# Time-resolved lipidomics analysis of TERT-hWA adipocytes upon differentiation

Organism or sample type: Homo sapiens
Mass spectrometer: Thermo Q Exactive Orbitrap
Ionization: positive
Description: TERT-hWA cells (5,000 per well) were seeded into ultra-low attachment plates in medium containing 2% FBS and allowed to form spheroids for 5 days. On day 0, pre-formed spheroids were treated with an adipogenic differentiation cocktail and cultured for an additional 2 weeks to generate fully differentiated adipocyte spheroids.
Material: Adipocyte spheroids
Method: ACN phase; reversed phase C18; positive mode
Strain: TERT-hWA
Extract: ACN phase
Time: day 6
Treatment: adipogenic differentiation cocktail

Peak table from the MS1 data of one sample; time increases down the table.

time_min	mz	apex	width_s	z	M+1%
1.31	280.8380	1.3e5	57	-	-
1.31	338.7965	9.2e4	35	-	-
1.31	370.2591	8.1e4	16	-	-
1.31	285.1850	7.9e4	14	-	-
1.31	328.2483	6.3e4	49	-	-
1.31	358.2955	5.4e4	57	-	-
1.31	350.8224	4.9e4	327	-	-
1.31	328.2849	3.8e4	188	-	-
1.31	404.8204	3.4e4	188	-	-
1.31	292.2264	3.3e4	27	-	-
1.31	252.1812	2.6e4	180	-	-
1.31	284.2589	2.2e4	11	-	-
1.31	386.2905	2.1e4	19	-	-
1.36	565.3539	9.9e4	8	-	-
1.36	368.2801	8.6e4	16	-	-
1.36	325.2000	7.9e4	24	-	-
1.36	350.2691	7.6e4	43	-	-
1.36	330.2641	7.3e4	43	-	-
1.36	283.2263	4.0e4	118	-	-
1.36	345.2400	3.4e4	30	-	-
1.36	336.8519	3.2e4	40	-	-
1.36	422.7698	3.1e4	110	-	-
1.40	521.3277	1.0e5	11	-	-
1.40	323.2214	8.2e4	22	-	-
1.40	356.2433	7.6e4	33	-	-
1.40	376.3064	7.4e4	13	-	-
1.40	348.8255	6.5e4	260	-	-
1.40	280.2485	5.8e4	19	-	-
1.40	346.2956	3.2e4	27	-	-
1.40	352.2482	2.9e4	35	-	-
1.40	420.8120	2.4e4	110	-	-
1.40	404.8395	2.1e4	35	-	-
1.45	337.2358	8.0e4	43	-	-
1.45	293.2100	7.8e4	41	-	-
1.45	320.2436	7.0e4	13	-	-
1.45	316.2850	6.3e4	33	-	-
1.45	332.2588	4.4e4	13	-	-
1.45	263.1468	3.3e4	14	-	-
1.45	334.2744	2.9e4	40	-	-
1.45	366.3005	2.9e4	41	-	-
1.45	374.2543	2.6e4	19	-	-
1.45	364.3060	2.4e4	64	-	-
1.49	287.2006	5.9e4	38	-	-
1.49	278.8936	5.8e4	177	-	-
1.49	310.2375	4.6e4	46	-	-
1.49	308.2224	4.3e4	13	-	-
1.49	266.2120	3.7e4	19	-	-
1.49	367.2464	3.0e4	19	-	-
1.49	472.8277	2.2e4	30	-	-
1.49	294.1703	1.9e4	19	-	-
1.54	384.2751	1.3e5	13	-	-
1.54	339.2170	1.1e5	13	-	-
1.54	277.1801	1.1e5	14	-	-
1.54	364.2850	5.3e4	16	-	-
1.54	291.1945	4.9e4	38	-	-
1.54	271.1155	4.0e4	11	-	-
1.54	468.2599	2.6e4	16	-	-
1.54	253.1436	2.4e4	22	-	-
1.54	390.3220	2.0e4	14	-	-
1.58	307.1885	1.5e5	14	-	-
1.58	382.2593	8.9e4	11	-	-
1.58	327.1574	5.7e4	8	-	-
1.58	337.2009	4.1e4	16	-	-
1.58	255.1784	2.3e4	11	-	-
1.58	360.2749	2.1e4	24	-	-
1.63	294.2426	8.0e4	14	-	-
1.63	265.2167	7.2e4	14	-	-
1.63	310.2745	4.9e4	8	-	-
1.67	357.1476	1.6e5	14	-	-
1.67	369.3480	1.2e5	8	-	-
1.67	251.2007	7.1e4	43	-	-
1.67	330.1705	6.3e4	16	-	-
1.67	415.1065	5.9e4	14	-	-
1.67	425.1352	5.6e4	14	-	-
1.67	368.3164	5.2e4	27	-	-
1.67	477.0972	5.0e4	14	-	-
1.67	261.2217	3.9e4	13	-	-
1.67	483.0941	2.7e4	11	-	-
1.67	344.2437	2.7e4	16	-	-
1.72	708.4901	1.2e5	11	-	-
1.72	288.2537	9.5e4	14	-	-
1.72	372.2749	9.3e4	14	-	-
1.72	343.2593	9.2e4	11	-	-
1.72	412.3065	5.5e4	19	-	-
1.72	499.0797	4.1e4	11	-	-
1.72	256.3003	3.8e4	11	-	-
1.72	289.1787	3.7e4	11	-	-
1.72	390.2856	2.0e4	14	-	-
1.72	654.3328	1.8e4	14	-	-
1.76	529.3832	7.5e4	11	-	-
1.76	616.4643	6.5e4	11	-	-
1.76	314.3057	5.4e4	16	-	-
1.76	286.2744	3.6e4	263	-	-
1.76	448.3192	2.3e4	11	-	-
1.81	507.3700	1.1e5	11	2	63
1.81	572.4377	7.8e4	11	-	-
1.81	542.3254	4.4e4	13	-	-
1.81	346.8805	4.2e4	204	-	-
1.81	319.2847	3.6e4	14	-	-
1.81	363.2522	3.0e4	30	-	-
1.81	342.8289	1.8e4	54	-	-
1.85	368.2928	1.2e5	8	-	-
1.85	636.3997	1.2e5	11	-	-
1.85	488.3260	1.1e5	11	-	-
1.85	528.4116	1.1e5	13	-	-
1.85	324.2536	8.5e4	19	-	-
1.85	364.8106	7.3e4	271	-	-
1.85	414.8686	4.5e4	126	-	-
1.85	557.4459	3.3e4	11	-	-
1.85	271.2270	3.1e4	86	-	-
1.85	284.2072	2.6e4	107	-	-
1.85	285.1313	2.3e4	13	-	-
1.85	354.8220	2.0e4	32	-	-
1.85	323.1904	1.9e4	59	-	-
1.85	378.9010	1.9e4	21	-	-
1.85	376.2336	1.7e4	43	-	-
1.90	484.3854	1.3e5	13	-	-
1.90	864.6268	1.1e5	8	-	-
1.90	342.1680	1.0e5	11	-	-
1.90	265.1440	7.0e4	11	-	-
1.90	352.2485	6.8e4	11	-	-
1.90	310.2017	6.3e4	11	-	-
1.90	366.2644	5.6e4	16	-	-
1.90	399.1787	5.5e4	13	-	-
1.90	339.2526	3.0e4	27	-	-
1.90	273.2214	2.6e4	21	-	-
1.90	280.8905	2.5e4	51	-	-
1.90	394.2960	2.4e4	38	-	-
1.90	436.4005	2.4e4	24	-	-
1.90	488.7989	2.1e4	27	-	-
1.90	420.8249	2.1e4	48	-	-
1.90	291.2320	2.1e4	13	-	-
1.94	273.1852	1.6e5	16	-	-
1.94	393.3094	1.5e5	11	-	-
1.94	374.3271	1.1e5	13	-	-
1.94	440.3591	1.0e5	10	-	-
1.94	318.2432	9.8e4	13	-	-
1.94	281.1732	8.3e4	13	-	-
1.94	702.5009	5.6e4	11	-	-
1.94	276.2173	5.2e4	16	-	-
1.94	294.8786	3.1e4	152	-	-
1.94	300.8224	2.2e4	107	-	-
1.94	283.8903	2.2e4	85	-	-
1.94	269.1944	2.0e4	16	-	-
1.94	406.2448	2.0e4	35	-	-
1.99	320.2587	1.0e5	13	-	-
1.99	658.4751	7.4e4	10	-	-
1.99	322.2733	2.8e4	24	-	-
2.03	614.4485	1.1e5	10	-	-
2.03	396.3328	1.1e5	13	-	-
2.03	372.3113	4.9e4	24	-	-
2.03	267.2321	2.3e4	80	-	-
2.07	398.2909	1.4e5	11	-	-
2.07	352.3063	1.4e5	13	-	-
2.07	275.2374	1.3e5	8	-	-
2.07	338.3058	1.1e5	11	-	-
2.07	356.2799	8.9e4	13	-	-
2.07	335.2793	3.1e4	24	-	-
2.12	371.1632	1.1e5	19	-	-
2.12	468.3094	1.1e5	13	-	-
2.12	766.5324	8.3e4	11	-	-
2.12	439.1510	5.0e4	16	-	-
2.12	429.1222	3.9e4	13	-	-
2.12	491.1128	3.5e4	13	-	-
2.12	340.2849	3.2e4	62	-	-
2.12	558.4031	3.2e4	30	-	-
2.12	580.4167	2.7e4	21	-	-
2.12	394.2592	2.3e4	99	-	-
2.12	400.3425	2.2e4	13	-	-
2.12	682.8069	1.8e4	19	-	-
2.16	305.2690	1.5e5	16	-	-
2.16	722.5061	1.3e5	11	-	-
2.16	370.3321	2.1e4	24	-	-
2.16	481.3571	2.1e4	64	-	-
2.16	672.5266	2.0e4	11	-	-
2.16	366.3221	1.7e4	11	-	-
2.21	390.2856	1.3e5	11	-	-
2.21	418.2593	1.1e5	8	-	-
2.21	401.2328	1.0e5	8	-	-
2.21	367.2096	9.1e4	13	-	-
2.21	362.2541	7.5e4	11	-	-
2.21	362.8534	5.7e4	252	-	-
2.21	466.3749	4.7e4	11	-	-
2.21	298.2745	4.1e4	54	-	-
2.21	514.3776	3.6e4	35	-	-
2.21	323.2217	2.6e4	32	-	-
2.25	258.2795	1.5e5	16	-	-
2.25	329.2112	1.4e5	14	-	-
2.25	374.2694	1.4e5	8	-	-
2.25	253.2163	5.4e4	22	-	-
2.25	391.1083	4.2e4	22	-	-
2.25	340.2487	4.0e4	19	-	-
2.25	378.8387	3.5e4	174	-	-
2.25	492.3646	3.3e4	45	-	-
2.25	382.8376	2.9e4	104	-	-
2.25	308.2073	2.0e4	67	-	-
2.25	408.3327	1.8e4	24	-	-
2.30	422.3483	1.3e5	11	-	-
2.30	376.2851	1.1e5	16	-	-
2.30	269.2094	1.0e5	22	-	-
